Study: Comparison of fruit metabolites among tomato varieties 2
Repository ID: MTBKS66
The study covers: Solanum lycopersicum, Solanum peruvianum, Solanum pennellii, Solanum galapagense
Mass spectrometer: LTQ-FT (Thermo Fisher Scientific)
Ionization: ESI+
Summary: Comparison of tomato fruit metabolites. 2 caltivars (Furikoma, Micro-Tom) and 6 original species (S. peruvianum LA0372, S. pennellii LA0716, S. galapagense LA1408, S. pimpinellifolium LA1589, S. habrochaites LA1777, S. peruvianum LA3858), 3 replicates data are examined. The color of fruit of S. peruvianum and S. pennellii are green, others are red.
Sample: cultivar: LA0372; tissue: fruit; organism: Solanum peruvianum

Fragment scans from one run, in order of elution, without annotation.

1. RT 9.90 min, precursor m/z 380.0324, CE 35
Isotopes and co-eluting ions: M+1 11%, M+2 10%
311.958	100

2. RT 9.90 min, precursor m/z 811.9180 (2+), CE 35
737.552	100
680.963	46
736.823	40
788.954	26
680.172	22
1166.482	14
794.083	13
1165.491	11
666.916	11
1223.426	10
723.405	8
728.589	8
722.718	6
666.106	6

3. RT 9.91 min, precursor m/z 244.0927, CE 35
112.126	100

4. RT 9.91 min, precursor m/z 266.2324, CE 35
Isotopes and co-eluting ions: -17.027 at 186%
237.997	100
201.984	46
173.937	10
166.168	9
248.205	8
239.061	7
248.999	6
234.241	5
203.121	5
167.054	4

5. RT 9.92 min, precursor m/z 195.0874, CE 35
138.091	100
177.131	5

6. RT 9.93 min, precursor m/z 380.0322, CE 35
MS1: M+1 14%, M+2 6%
311.937	100

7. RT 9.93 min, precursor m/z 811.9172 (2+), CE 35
737.518	100
680.914	41
736.765	36
680.131	22
788.976	19
723.312	16
1166.467	14
1165.488	12
666.957	11
1067.452	7
794.314	7
1223.549	6
1066.516	5
1164.459	5

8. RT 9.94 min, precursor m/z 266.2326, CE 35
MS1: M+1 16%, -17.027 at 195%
238.021	100
202.155	48
247.979	11
167.153	11
256.807	8
249.083	8
174.028	8
166.138	7
236.275	6
220.030	5
239.098	5

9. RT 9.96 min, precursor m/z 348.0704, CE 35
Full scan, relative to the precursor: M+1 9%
136.093	100

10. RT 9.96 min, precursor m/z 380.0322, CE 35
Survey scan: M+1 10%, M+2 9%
312.003	100

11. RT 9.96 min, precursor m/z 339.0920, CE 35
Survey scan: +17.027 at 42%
160.102	100
177.101	90
322.218	54
321.094	19
304.239	5
303.221	5

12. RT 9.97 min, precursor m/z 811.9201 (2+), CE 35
737.341	100
680.900	61
736.622	47
737.948	30
680.125	24
1166.526	23
788.780	21
723.331	16
1165.541	15
666.850	14
794.459	13
1067.496	9
789.466	9
1223.509	9

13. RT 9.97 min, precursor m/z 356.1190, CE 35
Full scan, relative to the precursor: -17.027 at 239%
227.162	100
177.218	35
310.030	15
251.194	15
281.084	13
181.161	11
150.152	9
266.142	6
156.036	6
267.164	6
263.187	6
209.233	6
314.219	5
173.112	5

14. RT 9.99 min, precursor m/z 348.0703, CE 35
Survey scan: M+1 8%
136.095	100

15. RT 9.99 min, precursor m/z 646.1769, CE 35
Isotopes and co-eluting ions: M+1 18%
437.033	100
374.151	91
454.023	81
384.956	62
282.231	62
484.470	44
362.134	41
479.988	41
602.328	40
435.964	39
316.008	34
614.146	34
359.181	29
628.363	27

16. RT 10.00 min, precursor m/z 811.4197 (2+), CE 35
736.910	100
680.492	37
1165.518	16
788.525	13
679.846	10
723.030	10
666.236	9
1066.468	7
793.651	7
1164.493	6
737.899	5
727.898	5
1222.472	5
1166.530	4

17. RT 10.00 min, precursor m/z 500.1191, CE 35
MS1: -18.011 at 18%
482.227	100
457.035	56
353.098	52
338.214	40
304.131	33
371.304	30
436.733	29
308.155	22
413.115	20
400.229	20
416.368	20
410.235	19
296.929	18
464.881	17

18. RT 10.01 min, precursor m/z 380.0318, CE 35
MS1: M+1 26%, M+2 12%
311.985	100

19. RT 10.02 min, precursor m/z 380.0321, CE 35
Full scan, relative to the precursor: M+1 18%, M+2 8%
311.951	100

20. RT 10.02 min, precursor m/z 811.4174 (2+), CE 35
736.864	100
680.289	56
737.515	28
788.557	24
1165.493	19
723.010	14
666.226	13
681.040	11
793.550	10
1164.461	9
1066.514	8
1222.546	7
1166.485	6
728.634	6

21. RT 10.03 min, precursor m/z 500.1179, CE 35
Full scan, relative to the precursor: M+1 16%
353.168	100
251.910	91
308.110	91
481.967	61
413.215	53
455.023	48
185.202	29
455.770	28
327.403	26
408.964	23
370.900	18
367.263	17
277.347	17
333.906	15

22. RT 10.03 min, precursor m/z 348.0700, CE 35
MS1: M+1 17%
136.046	100
119.159	4

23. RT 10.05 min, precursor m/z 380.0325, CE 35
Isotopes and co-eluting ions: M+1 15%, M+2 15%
311.911	100

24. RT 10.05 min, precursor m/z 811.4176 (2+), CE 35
736.803	100
680.435	66
737.540	43
788.549	27
1165.548	19
666.445	15
793.646	13
722.747	11
1164.617	11
1222.566	11
1066.473	9
1166.537	8
723.584	6
1065.423	6

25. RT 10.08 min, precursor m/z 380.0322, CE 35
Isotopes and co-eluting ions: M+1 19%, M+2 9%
311.899	100

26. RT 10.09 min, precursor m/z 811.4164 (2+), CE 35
736.725	100
680.228	57
737.439	47
1165.490	23
666.239	21
680.981	17
788.314	16
722.883	16
793.663	14
788.942	14
1222.517	11
1164.488	10
1066.565	10
1166.502	8

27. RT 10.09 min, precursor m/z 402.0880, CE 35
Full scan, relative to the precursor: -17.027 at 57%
240.277	100
384.307	22
328.047	19
268.012	19
322.067	17
194.928	17
250.998	13
211.184	9
341.227	8
284.823	8
310.133	6

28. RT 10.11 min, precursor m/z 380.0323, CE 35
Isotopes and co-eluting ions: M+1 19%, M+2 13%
311.983	100

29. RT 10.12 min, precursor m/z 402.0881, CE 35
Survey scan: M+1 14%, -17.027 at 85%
196.161	100
270.304	78
325.400	69
331.209	39
273.093	31
384.372	22
326.309	12

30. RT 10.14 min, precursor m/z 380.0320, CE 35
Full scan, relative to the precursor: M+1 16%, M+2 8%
311.914	100

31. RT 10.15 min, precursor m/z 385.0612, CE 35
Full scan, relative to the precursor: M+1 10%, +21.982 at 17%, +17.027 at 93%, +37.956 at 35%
193.035	100
174.979	42
128.993	16
146.997	9
156.882	8
139.162	8
367.187	5

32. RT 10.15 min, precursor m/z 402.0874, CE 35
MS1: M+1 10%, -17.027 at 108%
240.254	100
251.924	91
340.199	90
229.033	81
280.019	77
373.728	71
240.893	56
386.044	55
209.863	53
288.050	52
265.920	42
387.049	39
355.343	38
203.187	27

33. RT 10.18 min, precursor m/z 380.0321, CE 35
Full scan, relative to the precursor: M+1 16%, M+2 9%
311.910	100

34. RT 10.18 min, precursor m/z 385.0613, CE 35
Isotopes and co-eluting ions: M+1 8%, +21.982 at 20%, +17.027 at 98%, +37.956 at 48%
192.977	100
175.074	43
129.118	11
367.042	9
139.049	6
147.169	5
366.013	5
157.079	4
323.075	4

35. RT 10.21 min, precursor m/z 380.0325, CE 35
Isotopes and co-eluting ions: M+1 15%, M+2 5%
311.961	100

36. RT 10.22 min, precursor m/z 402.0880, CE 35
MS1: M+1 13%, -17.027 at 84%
240.054	100
383.439	79
385.187	56
340.254	45
304.071	32
149.054	19
251.263	12
228.096	11
169.033	5

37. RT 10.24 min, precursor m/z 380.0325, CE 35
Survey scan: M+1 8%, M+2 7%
311.928	100

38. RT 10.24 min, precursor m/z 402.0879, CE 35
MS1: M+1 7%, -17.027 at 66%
384.149	100
240.267	84
330.832	48
195.194	30
314.269	25
312.383	7

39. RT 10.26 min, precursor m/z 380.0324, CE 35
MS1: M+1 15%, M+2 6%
311.915	100

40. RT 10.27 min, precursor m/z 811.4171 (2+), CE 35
736.771	100
680.214	51
737.565	39
1165.596	26
680.953	23
788.322	15
666.183	15
793.857	15
722.828	11
1066.492	10
1222.488	10
1164.494	9
789.051	9
667.046	7

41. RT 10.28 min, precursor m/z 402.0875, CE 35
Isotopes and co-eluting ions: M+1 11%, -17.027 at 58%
309.791	100
270.171	89
312.226	75
374.086	67
240.067	66
145.034	61
357.897	60
340.300	47
245.891	33
377.299	27
313.951	23
372.205	22
241.152	18
228.246	16

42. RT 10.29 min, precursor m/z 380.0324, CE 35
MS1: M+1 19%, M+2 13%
311.912	100

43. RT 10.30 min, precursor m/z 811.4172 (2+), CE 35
736.879	100
680.206	43
1165.557	14
788.342	14
666.271	13
680.936	12
722.834	11
1164.510	9
1222.495	7
794.001	6
728.213	6
1166.513	5
1066.484	5
737.862	4

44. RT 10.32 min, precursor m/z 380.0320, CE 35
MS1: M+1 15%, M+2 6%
311.953	100

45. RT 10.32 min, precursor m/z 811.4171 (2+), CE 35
736.753	100
680.246	52
737.499	32
788.460	27
1165.585	21
680.966	17
723.017	14
666.185	10
1222.563	8
794.101	8
1164.546	7
1066.527	7
666.912	5
995.407	5

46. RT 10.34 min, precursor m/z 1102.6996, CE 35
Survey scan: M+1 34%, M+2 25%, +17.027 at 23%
666.320	100
665.259	65
1084.553	42
1044.277	25
648.362	23
647.297	17
485.227	15
486.238	13
892.391	12
608.400	10
893.414	8
339.307	7
607.272	7
989.476	6

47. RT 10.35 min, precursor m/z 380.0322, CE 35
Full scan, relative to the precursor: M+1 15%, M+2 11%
311.949	100

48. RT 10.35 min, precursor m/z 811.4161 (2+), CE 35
736.933	100
680.507	39
788.563	18
1165.554	16
679.898	14
666.483	11
723.234	10
793.671	10
1222.514	7
1066.506	6
1164.573	6
1166.533	6
738.005	5

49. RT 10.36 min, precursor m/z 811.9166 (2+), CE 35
737.126	100
680.570	51
738.038	19
788.809	15
1166.449	12
723.550	12
794.189	12
1165.485	11
666.814	9
681.462	8
1164.502	6
1067.519	5
728.625	5
1223.512	5

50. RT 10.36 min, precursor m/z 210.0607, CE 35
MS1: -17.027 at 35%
192.892	100
175.099	5

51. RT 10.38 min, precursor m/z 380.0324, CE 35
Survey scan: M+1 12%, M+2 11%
311.984	100

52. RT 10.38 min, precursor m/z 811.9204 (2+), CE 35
737.513	100
681.012	50
736.702	42
788.983	27
680.198	24
1166.494	15
723.475	14
667.004	14
1165.568	11
794.509	9
1067.441	8
728.636	7
666.122	7
1066.548	7

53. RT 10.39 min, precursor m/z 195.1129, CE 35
138.102	100

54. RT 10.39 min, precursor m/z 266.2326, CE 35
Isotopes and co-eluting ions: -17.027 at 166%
238.072	100
202.103	40
167.028	11
166.073	11
248.136	8
239.092	8
248.982	6
194.800	5
223.167	5
203.071	4

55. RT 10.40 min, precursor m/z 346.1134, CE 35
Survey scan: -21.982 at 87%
154.123	100
184.017	81
137.048	46
328.263	11
214.253	6
277.997	4

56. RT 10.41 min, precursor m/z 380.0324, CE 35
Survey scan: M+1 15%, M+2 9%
311.933	100

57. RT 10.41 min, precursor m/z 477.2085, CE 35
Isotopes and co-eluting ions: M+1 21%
162.076	100
154.077	73
137.087	25
144.090	7

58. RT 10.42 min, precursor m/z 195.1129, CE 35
138.130	100

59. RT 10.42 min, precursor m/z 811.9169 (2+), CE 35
737.176	100
680.669	46
788.839	15
738.001	13
1165.716	13
723.474	13
1166.576	12
681.452	10
666.965	10
794.268	8
728.563	7
666.210	7
679.786	6
1223.498	5

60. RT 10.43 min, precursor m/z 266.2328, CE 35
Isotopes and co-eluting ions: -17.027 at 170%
237.953	100
202.109	51
248.204	15
165.952	11
195.126	7
175.081	6
249.216	5
173.796	5
167.110	5
